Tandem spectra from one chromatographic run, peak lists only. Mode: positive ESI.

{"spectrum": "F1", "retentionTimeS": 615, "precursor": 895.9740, "masses": [561.488, 563.505, 573.488, 575.503, 577.521, 587.502, 589.519, 601.519, 843.749, 860.775], "heights": [58, 71, 3, 37, 4, 36, 9, 50, 8, 100]}

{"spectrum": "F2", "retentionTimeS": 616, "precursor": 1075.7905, "masses": [195.036, 903.743, 928.745, 931.774, 953.757, 955.765, 975.828, 1003.773, 1013.725, 1013.834, 1075.795], "heights": [44, 5, 12, 4, 8, 6, 4, 100, 22, 27, 40]}

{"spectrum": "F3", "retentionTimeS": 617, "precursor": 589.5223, "masses": [201.044, 219.056, 377.058, 395.073, 587.673, 589.519], "heights": [21, 5, 1, 43, 3, 100]}

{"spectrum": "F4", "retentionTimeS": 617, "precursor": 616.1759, "masses": [201.044, 219.054, 395.072, 557.158, 589.519, 616.176], "heights": [9, 13, 25, 12, 61, 100]}

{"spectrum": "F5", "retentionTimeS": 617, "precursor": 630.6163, "masses": [264.268, 395.075, 498.152, 557.159, 589.513, 616.175, 616.538, 630.615], "heights": [4, 14, 3, 16, 30, 100, 3, 14]}

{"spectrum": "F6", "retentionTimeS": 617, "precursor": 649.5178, "masses": [262.252, 264.270, 395.075, 498.146, 557.167, 589.519, 612.617, 616.178, 630.167, 630.553, 630.615, 649.517], "heights": [3, 12, 12, 3, 19, 28, 3, 84, 3, 17, 22, 100]}

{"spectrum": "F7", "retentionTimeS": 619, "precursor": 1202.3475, "masses": [221.082, 281.051, 295.104, 299.061, 339.290, 355.069, 369.121, 429.087, 503.106, 625.520, 627.535, 629.552, 649.520, 651.536, 653.550, 675.536, 677.551, 957.792, 974.818, 1185.303, 1202.336], "heights": [2, 2, 1, 2, 2, 7, 1, 9, 6, 6, 21, 3, 2, 7, 20, 8, 2, 8, 35, 3, 100]}

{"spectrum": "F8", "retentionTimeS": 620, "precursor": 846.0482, "masses": [549.488, 627.533, 827.712], "heights": [31, 53, 100]}

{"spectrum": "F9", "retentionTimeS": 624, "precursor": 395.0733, "masses": [140.985, 158.998, 201.042, 219.055, 256.967, 265.257, 283.170, 339.236, 339.290, 395.072], "heights": [9, 3, 68, 24, 4, 4, 4, 3, 100, 44]}

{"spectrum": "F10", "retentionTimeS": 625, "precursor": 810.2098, "masses": [184.072, 339.292, 603.533, 616.177, 623.501, 651.534, 810.203], "heights": [3, 3, 58, 26, 7, 100, 36]}

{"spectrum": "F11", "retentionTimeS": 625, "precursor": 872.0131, "masses": [184.072, 557.162, 603.535, 616.173, 623.508, 651.535, 810.201, 810.600], "heights": [7, 4, 68, 95, 9, 100, 58, 28]}

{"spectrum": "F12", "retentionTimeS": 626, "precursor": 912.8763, "masses": [577.519, 591.535, 613.518, 625.516, 894.866, 895.771, 907.768, 908.772], "heights": [3, 12, 3, 3, 4, 5, 3, 100]}

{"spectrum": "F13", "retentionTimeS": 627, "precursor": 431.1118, "masses": [116.968, 195.036, 237.083, 381.353, 431.112], "heights": [6, 62, 100, 26, 8]}

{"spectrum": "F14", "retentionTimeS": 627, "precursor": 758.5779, "masses": [184.073, 351.230, 719.575, 758.569], "heights": [3, 13, 100, 14]}

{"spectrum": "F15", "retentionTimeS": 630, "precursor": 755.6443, "masses": [327.223, 327.246, 369.353, 381.354, 702.621, 707.184, 707.576, 755.646], "heights": [4, 3, 22, 33, 7, 4, 100, 4]}

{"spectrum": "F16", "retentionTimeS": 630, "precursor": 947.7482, "masses": [577.518, 591.537, 601.522, 603.534, 617.548, 625.521, 627.536, 639.533, 856.752, 900.801, 921.799, 938.818, 947.749], "heights": [14, 15, 9, 6, 14, 3, 5, 4, 5, 9, 4, 83, 100]}

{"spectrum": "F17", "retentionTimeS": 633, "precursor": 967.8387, "masses": [59.063, 603.532, 617.549, 651.529, 881.757, 882.754, 888.799, 888.842, 919.777, 947.801, 964.829, 967.838], "heights": [4, 3, 16, 3, 39, 60, 9, 3, 100, 5, 70, 74]}

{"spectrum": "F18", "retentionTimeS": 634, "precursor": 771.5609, "masses": [147.118, 161.132, 175.148, 184.070, 199.964, 343.196, 368.261, 369.353, 403.210, 731.502, 731.563, 731.605, 731.643, 769.114, 771.559], "heights": [4, 2, 2, 3, 2, 62, 2, 19, 6, 2, 2, 4, 7, 3, 100]}

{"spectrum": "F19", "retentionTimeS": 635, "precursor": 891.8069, "masses": [59.063, 343.195, 369.353, 591.538, 592.541, 603.534, 604.534, 609.542, 611.563, 731.504, 731.774, 771.559, 873.883, 888.991, 891.803], "heights": [2, 14, 4, 1, 2, 4, 1, 4, 1, 1, 1, 20, 1, 1, 100]}

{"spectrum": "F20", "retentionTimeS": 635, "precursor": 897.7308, "masses": [343.195, 603.533, 609.545, 771.562, 891.804, 897.733], "heights": [5, 5, 6, 13, 100, 92]}

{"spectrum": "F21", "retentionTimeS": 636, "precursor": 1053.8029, "masses": [195.036, 339.292, 577.519, 603.533, 605.550, 625.515, 627.536, 629.546, 631.564, 651.535, 653.551, 655.568, 679.567, 935.809, 952.836, 1053.802], "heights": [33, 6, 40, 5, 12, 8, 5, 10, 45, 5, 32, 4, 21, 22, 100, 37]}

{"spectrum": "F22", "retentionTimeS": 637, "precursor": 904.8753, "masses": [575.503, 576.507, 577.513, 578.522, 579.525, 601.520, 602.522, 603.529, 604.537, 605.540, 606.554, 607.556, 629.550, 630.554, 631.558, 885.789, 887.799, 901.961], "heights": [5, 6, 7, 8, 7, 12, 35, 67, 92, 100, 34, 36, 6, 9, 14, 13, 20, 5]}

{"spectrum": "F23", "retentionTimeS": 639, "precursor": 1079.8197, "masses": [195.036, 983.805, 1059.835, 1079.825], "heights": [26, 60, 100, 23]}

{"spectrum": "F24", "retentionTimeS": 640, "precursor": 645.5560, "masses": [369.351, 383.369, 631.563, 631.627, 640.601, 645.552], "heights": [84, 17, 100, 5, 10, 52]}

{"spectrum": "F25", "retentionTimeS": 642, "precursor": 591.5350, "masses": [161.133, 175.148, 302.291, 314.991, 384.373, 396.986, 397.080, 397.347, 397.382, 591.534], "heights": [3, 3, 5, 3, 100, 5, 5, 4, 40, 26]}

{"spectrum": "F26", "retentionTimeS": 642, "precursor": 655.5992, "masses": [287.256, 361.311, 369.353, 373.310, 384.371, 397.384, 591.537, 649.592, 655.597], "heights": [14, 6, 9, 4, 9, 3, 7, 63, 100]}

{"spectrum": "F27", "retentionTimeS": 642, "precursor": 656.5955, "masses": [147.118, 161.131, 189.162, 215.180, 286.261, 287.255, 288.263, 361.311, 369.351, 370.358, 384.374, 591.374, 591.532, 621.413, 639.436, 649.532, 649.592, 653.527, 656.599], "heights": [1, 2, 1, 1, 2, 34, 5, 4, 13, 3, 5, 3, 5, 1, 1, 3, 38, 1, 100]}

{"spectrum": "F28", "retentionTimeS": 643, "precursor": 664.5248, "masses": [287.257, 288.260, 369.352, 649.592, 655.594, 656.595], "heights": [18, 8, 9, 20, 71, 100]}

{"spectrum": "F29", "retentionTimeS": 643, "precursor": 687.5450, "masses": [287.256, 288.262, 369.356, 649.589, 655.598, 656.596, 664.458, 664.589, 687.549], "heights": [13, 5, 7, 23, 70, 100, 11, 5, 69]}

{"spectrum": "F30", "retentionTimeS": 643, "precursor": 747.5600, "masses": [147.117, 161.133, 175.147, 205.195, 243.208, 287.256, 287.271, 288.264, 319.194, 337.204, 369.352, 370.351, 379.215, 591.532, 649.592, 655.596, 656.600, 656.648, 664.435, 664.462, 671.574, 687.367, 687.551, 687.605, 687.639, 687.720, 747.561], "heights": [3, 2, 1, 1, 1, 3, 1, 2, 17, 7, 27, 2, 13, 1, 9, 30, 35, 2, 2, 4, 4, 2, 41, 6, 2, 1, 100]}

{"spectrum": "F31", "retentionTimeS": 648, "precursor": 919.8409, "masses": [59.063, 551.503, 579.531, 603.535, 609.543, 620.566, 631.565, 637.572, 852.799, 919.834], "heights": [2, 9, 17, 1, 1, 1, 1, 2, 25, 100]}

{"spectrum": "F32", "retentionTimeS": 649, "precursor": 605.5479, "masses": [215.180, 217.017, 219.055, 243.211, 301.288, 383.329, 383.367, 395.073, 411.046, 589.556, 603.652, 605.550], "heights": [1, 20, 1, 1, 1, 1, 34, 3, 14, 17, 1, 100]}

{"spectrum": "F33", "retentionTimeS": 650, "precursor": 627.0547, "masses": [217.018, 238.998, 383.368, 393.035, 411.048, 433.029, 589.558, 605.549, 609.041], "heights": [18, 17, 16, 7, 10, 11, 9, 100, 5]}

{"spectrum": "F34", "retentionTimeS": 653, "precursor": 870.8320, "masses": [397.383, 580.538, 581.541, 582.544, 583.546, 651.604, 685.590, 870.829], "heights": [3, 11, 28, 39, 21, 3, 67, 100]}

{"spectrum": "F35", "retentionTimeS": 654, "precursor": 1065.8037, "masses": [871.774, 873.780, 936.810], "heights": [11, 10, 100]}

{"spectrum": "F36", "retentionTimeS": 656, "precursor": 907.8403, "masses": [305.246, 577.519, 578.524, 579.537, 580.540, 605.552, 606.555, 607.564, 608.571, 633.583, 634.586, 673.592, 907.853], "heights": [3, 3, 6, 2, 3, 11, 22, 7, 13, 5, 11, 36, 100]}

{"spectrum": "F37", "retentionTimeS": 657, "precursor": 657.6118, "masses": [259.065, 289.270, 369.353, 453.095, 558.177, 563.541, 617.180, 617.589, 647.574, 657.618], "heights": [4, 7, 4, 4, 4, 17, 24, 55, 100, 39]}

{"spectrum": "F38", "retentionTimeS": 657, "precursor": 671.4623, "masses": [149.130, 289.272, 303.226, 369.353, 370.357, 371.355, 372.364, 558.166, 563.542, 617.182, 617.587, 647.576, 657.569, 657.617, 671.460], "heights": [3, 13, 6, 11, 15, 14, 9, 5, 16, 17, 58, 100, 4, 69, 7]}

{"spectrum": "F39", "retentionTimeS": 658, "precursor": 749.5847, "masses": [369.349, 601.522, 617.586, 647.571, 657.619, 671.577, 699.497, 699.606, 749.577], "heights": [8, 3, 5, 8, 7, 14, 10, 100, 11]}

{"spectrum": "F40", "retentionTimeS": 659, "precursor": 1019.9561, "masses": [369.351, 579.536, 607.568, 937.817, 949.827, 1013.855, 1019.948], "heights": [9, 7, 4, 4, 14, 100, 21]}

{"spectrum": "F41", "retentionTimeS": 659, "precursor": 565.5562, "masses": [195.035, 310.996, 329.007, 371.054, 565.556], "heights": [24, 4, 12, 64, 100]}

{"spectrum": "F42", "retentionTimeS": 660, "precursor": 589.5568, "masses": [195.034, 201.043, 219.054, 268.951, 310.996, 329.008, 371.054, 395.073, 565.091, 565.556, 589.555], "heights": [9, 3, 2, 2, 3, 5, 32, 9, 4, 64, 100]}

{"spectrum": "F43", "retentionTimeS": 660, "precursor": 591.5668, "masses": [371.054, 395.073, 565.555, 589.556, 591.570], "heights": [7, 6, 19, 74, 100]}

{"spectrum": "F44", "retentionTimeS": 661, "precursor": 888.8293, "masses": [589.555, 591.572, 601.518, 871.817, 885.791], "heights": [8, 12, 5, 3, 100]}

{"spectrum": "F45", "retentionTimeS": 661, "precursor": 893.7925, "masses": [589.557, 591.572, 593.590, 601.519, 615.571, 617.590, 871.814, 885.791, 888.810, 890.965, 893.797], "heights": [4, 5, 1, 1, 1, 1, 2, 13, 20, 1, 100]}

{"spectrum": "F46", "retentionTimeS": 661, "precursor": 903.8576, "masses": [603.538, 604.537, 885.792, 888.804, 893.797], "heights": [4, 8, 4, 4, 100]}

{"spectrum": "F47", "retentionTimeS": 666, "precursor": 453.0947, "masses": [217.018, 259.065, 453.094], "heights": [32, 100, 25]}

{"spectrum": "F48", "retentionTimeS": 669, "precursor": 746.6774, "masses": [369.351, 661.589, 687.613, 746.678], "heights": [17, 54, 100, 7]}

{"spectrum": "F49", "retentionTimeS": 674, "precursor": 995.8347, "masses": [607.566, 908.865, 913.819, 995.821], "heights": [100, 17, 22, 20]}

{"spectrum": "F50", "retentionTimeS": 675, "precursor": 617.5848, "masses": [558.167, 607.566, 617.585], "heights": [4, 100, 78]}

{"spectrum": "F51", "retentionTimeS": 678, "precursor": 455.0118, "masses": [217.019, 218.022, 239.000, 259.066, 260.067, 261.071, 261.116, 455.012], "heights": [6, 7, 68, 45, 4, 6, 9, 100]}

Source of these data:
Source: Mus musculus
Material: plasma
Treatment: control diet (maternal)
Method: QTOF positive mode
Time: 10.4 months of age
Project: Metabolomics Workbench ST000779 - GNPS - Lipidomics pilot project for mice exposure to bisphenol A and high fat diets
